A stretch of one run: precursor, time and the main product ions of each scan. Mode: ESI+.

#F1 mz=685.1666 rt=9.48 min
m/e:
683.444,683.115,682.779,679.464,563.383,505.336,477.304,447.291,405.248,393.208,389.251,361.222,233.178,177.117,175.137,157.127,133.091,117.096,115.081,99.085,89.066,87.050
norm. int.:
674,388,338,242,257,292,242,385,253,209,291,210,336,367,736,466,553,999,475,489,291,285

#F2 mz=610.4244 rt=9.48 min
m/e:
565.357,563.381,507.315,506.337,505.334,497.322,468.302,449.271,448.298,447.294,439.278,391.234,389.252,371.241,331.211,313.201,233.179,175.138,157.127,117.096,115.080,99.085
norm. int.:
227,454,195,220,611,253,255,327,232,999,267,267,747,253,346,265,294,505,310,560,254,264

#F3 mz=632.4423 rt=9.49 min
m/e:
621.422,610.744,610.409,610.076,579.339,563.378,521.295,505.335,448.296,447.293,389.254,380.248,371.242,313.201,233.177,186.129,175.138,157.127,117.096,115.079,99.086,87.049
norm. int.:
434,202,233,279,260,617,202,518,241,665,692,202,294,212,332,216,568,296,999,278,265,251

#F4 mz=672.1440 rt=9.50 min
m/e:
669.442,669.112,667.428,593.382,535.345,521.331,505.334,477.302,447.292,419.267,389.252,361.221,233.180,177.117,175.138,157.127,133.091,117.096,115.081,99.086,89.065,87.050
norm. int.:
219,254,281,257,205,237,293,218,359,203,270,201,302,329,735,406,537,999,424,511,371,279

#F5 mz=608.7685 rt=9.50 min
m/e:
605.399,565.360,563.377,507.319,505.337,497.325,468.305,449.276,448.298,447.296,439.281,391.234,389.255,331.213,313.204,233.179,175.137,157.127,133.091,117.097,115.080,99.086
norm. int.:
300,321,490,288,745,261,277,278,259,999,276,281,718,320,359,406,698,244,264,747,327,256

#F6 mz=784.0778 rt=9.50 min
m/e:
781.857,781.518,781.184,780.850,737.504,679.463,621.419,563.379,506.340,505.337,447.295,389.254,331.212,233.179,186.129,175.138,157.127,157.109,117.096,115.080,99.086,87.050
norm. int.:
362,817,999,850,342,437,483,574,171,641,595,617,189,455,296,700,356,261,849,219,228,182

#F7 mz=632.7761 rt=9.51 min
m/e:
621.422,563.376,521.306,505.335,463.253,447.295,446.273,438.285,417.251,389.253,380.250,371.245,347.169,331.213,313.202,233.179,175.137,157.125,117.095,115.080,99.085,87.050
norm. int.:
489,457,245,594,283,788,243,283,220,518,244,266,234,303,285,484,830,388,999,310,267,253

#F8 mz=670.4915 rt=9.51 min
m/e:
668.776,668.440,668.108,621.416,607.408,563.375,505.333,476.300,447.293,389.252,359.032,233.180,177.118,175.137,157.126,133.091,117.096,115.080,108.091,99.086,89.066,87.050
norm. int.:
465,425,307,370,209,360,403,250,402,486,208,273,344,907,471,597,999,363,268,443,363,323

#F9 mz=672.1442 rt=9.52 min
m/e:
669.439,669.113,668.774,639.395,621.418,581.354,563.374,505.335,477.306,447.294,389.252,349.187,233.179,177.118,175.138,157.127,133.090,117.096,115.081,99.087,89.065,87.051
norm. int.:
289,233,242,229,443,249,456,472,248,466,419,247,374,261,735,424,484,999,458,409,241,398

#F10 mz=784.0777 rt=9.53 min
m/e:
781.855,781.519,781.183,780.852,737.503,680.468,679.461,621.421,563.380,505.338,447.296,389.255,331.214,233.179,186.129,175.137,157.127,157.109,117.096,115.081,108.091,99.086
norm. int.:
351,779,946,788,378,272,624,675,775,847,938,653,267,570,338,969,461,393,999,286,244,320

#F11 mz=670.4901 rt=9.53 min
m/e:
668.781,668.440,668.106,639.396,621.419,563.375,505.333,447.292,389.252,371.244,349.185,313.203,233.178,177.118,175.138,157.128,133.091,117.096,115.081,99.086,89.064,87.050
norm. int.:
442,787,599,308,385,489,564,674,455,209,290,297,491,317,744,409,396,999,313,321,248,235

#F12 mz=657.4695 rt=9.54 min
m/e:
654.437,654.102,653.406,651.433,623.403,621.418,593.390,563.378,505.335,447.293,389.252,363.203,233.178,177.118,175.138,157.128,133.091,117.096,115.080,99.086,89.066,87.051
norm. int.:
286,200,186,205,196,244,205,261,304,297,273,211,270,327,707,357,299,999,322,254,211,242

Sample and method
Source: Mus musculus
MS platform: impact
Sample: infection phase: post; extract: 50% methanol; material: feces; method: LC-MS C18 positive ESI, maXis Impact; latitude and longitude as deposited: 32.84 N, 117.26 W; health: Chagas disease (infected); treatment: Trypanosoma cruzi infection (CL+Luc); time: day 35 post-infection
Accession: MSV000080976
